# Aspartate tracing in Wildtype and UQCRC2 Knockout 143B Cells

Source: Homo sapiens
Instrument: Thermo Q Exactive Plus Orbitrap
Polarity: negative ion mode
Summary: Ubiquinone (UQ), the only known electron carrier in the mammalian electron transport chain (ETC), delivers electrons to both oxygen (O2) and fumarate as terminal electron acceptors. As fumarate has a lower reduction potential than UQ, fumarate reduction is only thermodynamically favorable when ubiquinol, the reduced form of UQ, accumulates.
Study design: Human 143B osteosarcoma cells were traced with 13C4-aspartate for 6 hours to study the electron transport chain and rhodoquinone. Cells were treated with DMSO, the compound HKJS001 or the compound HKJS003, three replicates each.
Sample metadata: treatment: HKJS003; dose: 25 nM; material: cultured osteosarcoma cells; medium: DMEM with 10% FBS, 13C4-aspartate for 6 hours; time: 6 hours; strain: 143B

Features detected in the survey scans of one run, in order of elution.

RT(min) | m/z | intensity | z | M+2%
5.66 | 302.060 | 3.1e4 | - | -
5.66 | 99.080 | 3.0e4 | - | -
5.66 | 280.078 | 2.5e4 | - | -
5.66 | 111.080 | 2.4e4 | - | -
5.66 | 113.096 | 2.4e4 | - | -
5.66 | 317.044 | 2.7e4 | - | -
5.68 | 315.049 | 6.4e4 | - | -
5.68 | 165.990 | 6.1e4 | - | -
5.68 | 128.081 | 3.9e4 | - | -
5.68 | 388.115 | 3.9e4 | 1 | -
5.68 | 88.002 | 3.1e4 | - | -
5.68 | 448.178 | 2.8e4 | - | -
5.69 | 322.068 | 2.8e4 | - | -
5.71 | 123.901 | 1.9e5 | - | -
5.71 | 116.078 | 1.4e5 | - | -
5.71 | 132.866 | 1.3e5 | - | -
5.71 | 134.864 | 7.0e4 | - | -
5.71 | 99.924 | 4.0e4 | - | -
5.71 | 157.112 | 3.4e4 | - | -
5.71 | 183.065 | 3.1e4 | - | -
5.71 | 141.018 | 2.9e4 | - | -
5.71 | 128.070 | 2.5e4 | - | -
5.73 | 94.036 | 2.4e5 | - | -
5.73 | 267.073 | 2.7e4 | - | -
5.73 | 211.144 | 2.4e4 | - | -
5.76 | 96.968 | 1.3e5 | - | -
5.76 | 129.031 | 9.5e4 | - | -
5.76 | 280.063 | 8.1e4 | - | -
5.76 | 247.093 | 3.5e4 | - | -
5.76 | 490.147 | 3.3e4 | - | -
5.76 | 247.993 | 6.3e4 | - | -
5.78 | 176.055 | 1.0e5 | - | -
5.78 | 116.933 | 3.0e4 | - | -
5.78 | 295.033 | 6.6e4 | 1 | -
5.78 | 430.083 | 5.8e4 | 1 | -
5.78 | 301.041 | 5.8e4 | - | -
5.78 | 333.005 | 5.7e4 | - | -
5.80 | 227.960 | 8.7e4 | - | -
5.80 | 100.039 | 6.7e4 | - | -
5.80 | 157.128 | 6.6e4 | - | -
5.80 | 150.038 | 5.9e4 | - | -
5.80 | 125.899 | 4.2e4 | - | -
5.80 | 145.013 | 3.9e4 | - | -
5.80 | 201.149 | 2.4e4 | - | -
5.83 | 83.024 | 2.1e5 | - | -
5.83 | 145.050 | 2.1e5 | - | -
5.83 | 148.050 | 1.1e5 | - | -
5.83 | 131.034 | 1.1e5 | - | -
5.83 | 92.024 | 9.6e4 | - | -
5.83 | 133.051 | 9.3e4 | - | -
5.83 | 121.051 | 9.2e4 | - | -
5.83 | 149.046 | 9.0e4 | - | -
5.83 | 82.040 | 5.9e4 | - | -
5.83 | 189.077 | 5.7e4 | - | -
5.83 | 130.040 | 5.6e4 | - | -
5.83 | 99.019 | 5.5e4 | - | -
5.83 | 81.044 | 5.2e4 | - | -
5.83 | 128.019 | 4.5e4 | - | -
5.83 | 201.076 | 4.0e4 | - | -
5.83 | 168.014 | 3.9e4 | - | -
5.83 | 184.061 | 3.7e4 | - | -
5.83 | 183.065 | 3.6e4 | - | -
5.83 | 139.050 | 3.5e4 | - | -
5.83 | 225.088 | 2.9e4 | - | -
5.83 | 228.986 | 2.5e4 | - | -
5.85 | 273.076 | 1.2e5 | - | -
5.85 | 565.195 | 3.9e4 | 1 | -
5.85 | 115.002 | 3.1e4 | - | -
5.85 | 108.020 | 3.1e4 | - | -
5.85 | 127.896 | 3.0e4 | - | -
5.85 | 113.034 | 3.0e4 | - | -
5.85 | 88.002 | 2.9e4 | - | -
5.85 | 134.893 | 2.8e4 | - | -
5.85 | 255.250 | 2.6e4 | - | -
5.85 | 154.050 | 2.5e4 | - | -
5.86 | 302.000 | 6.7e4 | 1 | -
5.88 | 354.106 | 1.3e5 | - | -
5.88 | 130.049 | 1.2e5 | - | -
5.88 | 128.030 | 8.3e4 | - | -
5.88 | 125.898 | 4.7e4 | - | -
5.88 | 235.953 | 3.9e4 | - | -
5.90 | 138.018 | 6.3e4 | - | -
5.90 | 244.093 | 5.0e4 | - | -
5.90 | 162.956 | 3.9e4 | - | -
5.90 | 108.020 | 3.8e4 | - | -
5.90 | 155.009 | 2.6e4 | - | -
5.90 | 152.070 | 2.4e4 | - | -
5.90 | 150.055 | 2.4e4 | - | -
5.92 | 174.039 | 7.4e4 | - | -
5.92 | 116.049 | 7.4e4 | - | -
5.92 | 299.068 | 4.6e4 | - | -
5.92 | 145.061 | 3.2e4 | - | -
5.92 | 211.169 | 3.0e4 | - | -
5.92 | 165.054 | 2.7e4 | - | -
5.92 | 93.030 | 2.7e4 | - | -
5.92 | 198.149 | 2.5e4 | - | -
5.92 | 93.000 | 2.4e4 | - | -
5.93 | 288.060 | 5.1e4 | - | -
5.93 | 429.154 | 3.9e4 | - | -
5.95 | 233.021 | 4.8e4 | - | -
5.95 | 265.056 | 4.5e4 | - | -
5.95 | 185.056 | 2.9e4 | - | -
5.95 | 116.933 | 2.8e4 | - | -
5.95 | 323.041 | 2.7e4 | - | -
5.95 | 126.091 | 2.6e4 | - | -
5.95 | 255.214 | 2.3e4 | - | -
5.97 | 225.064 | 2.1e5 | 1 | -
5.97 | 414.170 | 1.4e5 | - | -
5.97 | 157.128 | 7.0e4 | - | -
5.97 | 392.126 | 6.2e4 | - | -
5.97 | 125.899 | 6.1e4 | - | -
5.97 | 199.071 | 4.8e4 | - | -
5.97 | 97.064 | 2.9e4 | - | -
6.00 | 141.091 | 2.3e5 | - | -
6.00 | 157.115 | 6.8e4 | - | -
6.00 | 241.038 | 5.3e4 | - | -
6.00 | 243.062 | 3.4e4 | - | -
6.00 | 297.070 | 3.2e4 | - | -
6.00 | 251.032 | 2.7e4 | - | -
6.00 | 130.058 | 2.5e4 | - | -
6.00 | 415.173 | 3.3e4 | - | -
6.02 | 148.050 | 4.1e4 | - | -
6.02 | 105.018 | 3.7e4 | - | -
6.02 | 414.107 | 3.1e4 | - | -
6.02 | 178.086 | 2.9e4 | - | -
6.02 | 139.111 | 2.4e4 | - | -
6.05 | 153.091 | 1.8e5 | - | -
6.05 | 112.998 | 2.8e4 | - | -
6.05 | 127.050 | 2.7e4 | - | -
6.07 | 87.044 | 2.0e5 | - | -
6.07 | 231.023 | 1.1e5 | 1 | -
6.07 | 173.056 | 5.1e4 | - | -
6.07 | 108.020 | 4.5e4 | - | -
6.07 | 166.086 | 2.9e4 | - | -
6.07 | 107.933 | 2.8e4 | - | -
6.07 | 149.055 | 2.8e4 | - | -
6.09 | 154.946 | 1.6e5 | - | -
6.09 | 104.034 | 7.9e4 | - | -
6.09 | 357.133 | 6.0e4 | - | -
6.09 | 144.029 | 4.4e4 | - | -
6.09 | 211.133 | 4.2e4 | - | -
6.09 | 149.059 | 2.8e4 | - | -
6.10 | 335.089 | 3.7e4 | - | -
6.12 | 168.026 | 9.6e4 | - | -
6.12 | 70.028 | 4.1e4 | - | -
6.12 | 208.019 | 3.6e4 | - | -
6.12 | 111.080 | 3.1e4 | - | -
6.12 | 126.029 | 2.6e4 | - | -
6.12 | 150.066 | 2.6e4 | - | -
6.12 | 164.107 | 2.6e4 | - | -
6.12 | 191.107 | 2.4e4 | - | -
6.14 | 256.093 | 1.9e5 | 1 | -
6.14 | 315.081 | 7.3e4 | - | -
6.14 | 203.066 | 6.4e4 | - | -
6.14 | 126.018 | 5.9e4 | - | -
6.14 | 130.040 | 3.9e4 | - | -
6.14 | 78.965 | 2.8e4 | - | -
6.14 | 94.991 | 2.5e4 | - | -
6.17 | 157.129 | 6.6e4 | - | -
6.17 | 84.044 | 6.5e4 | - | -
6.17 | 92.927 | 2.6e4 | - | -
6.19 | 108.020 | 4.2e4 | - | -
6.19 | 130.058 | 2.9e4 | - | -
6.19 | 320.011 | 2.8e4 | - | -
6.22 | 125.899 | 5.7e4 | - | -
6.22 | 114.935 | 4.6e4 | - | -
6.22 | 189.039 | 4.4e4 | - | -
6.22 | 126.091 | 3.0e4 | - | -
6.22 | 102.018 | 2.7e4 | - | -
6.22 | 183.065 | 2.4e4 | - | -
6.22 | 268.071 | 3.0e4 | - | -
6.24 | 109.039 | 2.3e5 | - | -
6.24 | 132.055 | 2.1e5 | - | -
6.24 | 83.024 | 1.8e5 | - | -
6.24 | 137.034 | 1.1e5 | - | -
6.24 | 91.029 | 1.1e5 | - | -
6.24 | 120.055 | 9.3e4 | - | -
6.24 | 134.035 | 7.5e4 | - | -
6.24 | 122.035 | 6.8e4 | - | -
6.24 | 121.051 | 6.0e4 | - | -
6.24 | 355.097 | 5.6e4 | - | -
6.24 | 122.966 | 4.2e4 | - | -
6.24 | 274.104 | 3.7e4 | - | -
6.24 | 186.157 | 3.5e4 | - | -
6.24 | 272.018 | 3.1e4 | - | -
6.24 | 179.055 | 2.9e4 | - | -
6.24 | 166.060 | 2.9e4 | - | -
6.24 | 198.112 | 2.7e4 | - | -
6.24 | 169.133 | 2.3e4 | - | -
6.26 | 87.044 | 2.0e5 | - | -
6.26 | 126.904 | 1.0e5 | - | -
6.26 | 82.040 | 4.0e4 | - | -
6.26 | 186.084 | 3.0e4 | - | -
6.26 | 214.188 | 2.8e4 | - | -
6.26 | 72.008 | 2.7e4 | - | -
6.26 | 179.070 | 2.7e4 | - | -
6.26 | 255.250 | 2.5e4 | - | -
6.29 | 157.115 | 7.1e4 | - | -
6.29 | 91.039 | 3.0e4 | - | -
6.29 | 99.019 | 2.6e4 | - | -
